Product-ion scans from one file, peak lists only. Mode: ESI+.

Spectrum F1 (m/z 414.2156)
(119.0856;999)
(134.0678;370)
(414.2186;895)

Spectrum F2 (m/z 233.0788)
(233.0739;999)

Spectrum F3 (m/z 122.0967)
(79.0549;8)
(107.0491;7)
(122.0965;999)

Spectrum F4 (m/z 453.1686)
(59.0603;398)
(453.1667;999)

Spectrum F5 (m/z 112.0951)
(60.0742;5)
(66.0418;11)
(68.0493;27)
(84.0798;6)
(112.0948;999)

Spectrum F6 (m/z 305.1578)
(73.0285;45)
(83.0853;17)
(109.0776;40)
(165.0909;21)
(305.1566;999)

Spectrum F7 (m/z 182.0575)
(182.0579;999)
(182.1911;94)

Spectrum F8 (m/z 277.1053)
(135.0996;242)
(199.8706;108)
(277.1044;999)

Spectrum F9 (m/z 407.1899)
(82.0648;21)
(85.0030;61)
(349.1840;351)
(407.1899;999)

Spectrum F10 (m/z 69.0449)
(69.0447;999)

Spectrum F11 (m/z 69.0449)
(60.0663;48)
(69.0447;999)

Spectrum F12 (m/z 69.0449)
(69.0446;999)

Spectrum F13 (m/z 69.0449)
(69.0446;999)

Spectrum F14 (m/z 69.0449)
(60.0444;6)
(69.0446;999)

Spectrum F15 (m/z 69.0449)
(68.0368;16)
(69.0447;999)

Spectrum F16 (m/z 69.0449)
(60.0667;8)
(69.0446;999)

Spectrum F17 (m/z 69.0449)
(68.0377;16)
(69.0447;999)

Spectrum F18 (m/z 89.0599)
(72.0443;999)

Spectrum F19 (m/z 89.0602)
(72.0453;999)

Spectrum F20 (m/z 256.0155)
(71.0878;19)
(110.0241;28)
(185.9878;16)
(256.0149;999)

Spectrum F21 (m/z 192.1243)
(101.0594;114)
(116.0614;113)
(120.0887;111)
(133.0647;62)
(146.0674;138)
(150.1001;61)
(160.0527;71)
(160.0747;205)
(163.0981;64)
(164.0002;96)
(164.0523;111)
(172.0676;158)
(174.0916;999)
(175.0981;957)

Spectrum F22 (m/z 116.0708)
(70.0650;735)
(116.0708;999)

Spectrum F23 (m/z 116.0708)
(70.0651;979)
(116.0706;999)

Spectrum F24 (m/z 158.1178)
(157.0951;16)
(158.0406;24)
(158.0965;430)
(158.1176;999)

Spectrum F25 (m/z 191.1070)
(79.0546;14)
(83.0495;18)
(83.0857;17)
(93.0700;9)
(95.0859;30)
(97.0283;11)
(105.0698;45)
(107.0854;10)
(117.0698;11)
(121.0649;23)
(121.1009;67)
(131.0851;27)
(135.0804;48)
(135.1165;60)
(145.0651;18)
(145.1011;63)
(147.0798;24)
(148.1198;9)
(149.0962;57)
(163.1116;27)
(173.0966;31)
(191.1050;999)

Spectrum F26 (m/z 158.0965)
(58.0649;22)
(74.0330;34)
(112.1122;23)
(116.9749;59)
(131.0870;18)
(158.0965;999)

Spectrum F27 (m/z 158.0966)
(60.0445;14)
(99.0805;8)
(112.0773;16)
(113.0598;6)
(158.0962;999)

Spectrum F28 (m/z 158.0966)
(56.0574;17)
(86.0961;29)
(158.0963;999)

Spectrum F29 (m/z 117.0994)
(71.0686;80)
(72.0776;999)
(99.0882;44)
(117.0990;986)

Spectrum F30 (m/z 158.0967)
(107.0859;17)
(112.1029;15)
(130.0797;19)
(158.0964;999)

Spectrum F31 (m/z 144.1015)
(84.0813;8)
(144.1020;999)

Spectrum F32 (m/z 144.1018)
(72.0807;6)
(144.1019;999)

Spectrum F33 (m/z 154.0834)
(110.0600;317)
(111.0664;363)
(122.0606;100)
(140.0713;71)
(154.0830;999)

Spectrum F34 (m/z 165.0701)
(105.0705;6)
(109.1019;10)
(113.1073;7)
(117.1141;6)
(120.1069;15)
(123.0799;5)
(137.0818;6)
(147.0445;11)
(147.0720;15)
(148.1166;6)
(165.0701;999)

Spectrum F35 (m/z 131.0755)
(89.1156;11)
(91.0542;29)
(113.0644;26)
(114.0493;16)
(131.0754;999)

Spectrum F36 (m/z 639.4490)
(57.0696;247)
(70.0734;538)
(98.9839;293)
(169.0254;656)
(196.0350;199)
(286.1348;289)
(336.1815;416)
(639.4494;999)

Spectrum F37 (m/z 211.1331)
(55.0541;243)
(67.0541;274)
(81.0695;228)
(85.0279;218)
(95.0856;203)
(97.0653;201)
(109.1009;270)
(113.0961;301)
(123.0802;820)
(125.0964;433)
(127.0573;280)
(127.0756;208)
(137.0600;324)
(137.0956;458)
(147.1173;449)
(151.1115;999)
(153.0916;403)
(163.1477;285)
(165.0913;206)
(165.1274;491)
(169.1006;470)
(185.1907;379)

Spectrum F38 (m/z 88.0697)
(60.0746;77)
(70.0652;69)
(88.0694;999)

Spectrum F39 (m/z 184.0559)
(72.0839;25)
(91.0543;14)
(134.0709;17)
(140.0663;21)
(184.0559;999)

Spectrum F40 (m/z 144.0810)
(62.9292;26)
(97.0645;7)
(103.9555;89)
(116.0518;8)
(121.9661;7)
(131.9618;41)
(144.0808;999)

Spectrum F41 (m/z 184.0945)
(125.0210;999)
(184.0937;133)

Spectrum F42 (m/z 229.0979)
(94.0647;30)
(95.0854;20)
(119.0854;39)
(135.0772;35)
(168.0836;17)
(200.1301;43)
(229.0968;999)

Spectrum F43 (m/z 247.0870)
(119.0853;26)
(133.0645;21)
(135.0805;41)
(145.1009;53)
(188.1074;55)
(217.0873;41)
(247.0871;999)

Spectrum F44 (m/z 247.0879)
(135.0810;190)
(159.0804;42)
(165.0546;59)
(166.0774;130)
(201.0807;141)
(211.1490;96)
(215.0885;76)
(217.0789;80)
(247.0886;999)

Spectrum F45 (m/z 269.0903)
(73.0283;15)
(109.1010;39)
(113.9654;23)
(143.0891;44)
(149.1321;19)
(166.9326;19)
(181.1210;39)
(210.1490;43)
(227.9963;48)
(269.0901;999)

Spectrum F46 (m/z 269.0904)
(58.0651;112)
(124.0867;57)
(153.1039;58)
(189.1649;182)
(231.0921;73)
(269.0901;999)

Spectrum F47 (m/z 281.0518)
(73.0471;11)
(109.1010;9)
(122.0968;8)
(238.1359;12)
(248.9876;18)
(251.0163;7)
(265.0197;176)
(266.9983;9)
(281.0509;999)

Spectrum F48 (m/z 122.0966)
(107.0727;8)
(122.0964;999)

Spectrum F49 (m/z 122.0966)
(107.0728;15)
(122.0965;999)

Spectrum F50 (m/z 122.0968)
(54.0339;16)
(122.0965;999)

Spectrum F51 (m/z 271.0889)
(57.0706;74)
(71.0503;163)
(74.0316;107)
(111.0804;65)
(165.0926;62)
(170.8673;70)
(171.1177;86)
(183.0356;69)
(201.0467;438)
(211.1121;170)
(254.1440;84)
(271.0912;999)

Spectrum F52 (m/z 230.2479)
(58.0650;75)
(62.0602;60)
(230.2480;999)

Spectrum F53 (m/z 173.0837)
(116.0706;617)
(145.1026;368)
(155.0741;999)

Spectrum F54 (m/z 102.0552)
(52.0181;360)
(60.0804;356)
(72.0447;999)
(74.0598;384)

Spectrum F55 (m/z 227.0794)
(69.0448;384)
(81.0698;268)
(210.0549;341)
(227.0802;999)

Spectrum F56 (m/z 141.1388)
(58.0649;73)
(59.9302;114)
(69.0456;66)
(73.0289;56)
(98.9614;32)
(112.0873;54)
(127.9646;94)
(128.9634;62)
(141.1385;999)

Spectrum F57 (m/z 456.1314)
(194.0006;641)
(456.1318;999)

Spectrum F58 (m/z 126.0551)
(84.0446;128)
(126.0548;999)

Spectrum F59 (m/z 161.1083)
(87.0854;103)
(88.0752;43)
(99.0849;100)
(100.0918;80)
(114.0962;388)
(115.1028;999)
(116.1068;86)
(161.1083;592)

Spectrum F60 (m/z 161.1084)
(114.0963;335)
(115.1027;999)
(161.1083;742)

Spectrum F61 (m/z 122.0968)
(94.0651;13)
(122.0964;999)

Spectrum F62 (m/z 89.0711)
(72.0444;999)

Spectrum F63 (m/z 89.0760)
(72.0442;31)
(89.0757;999)
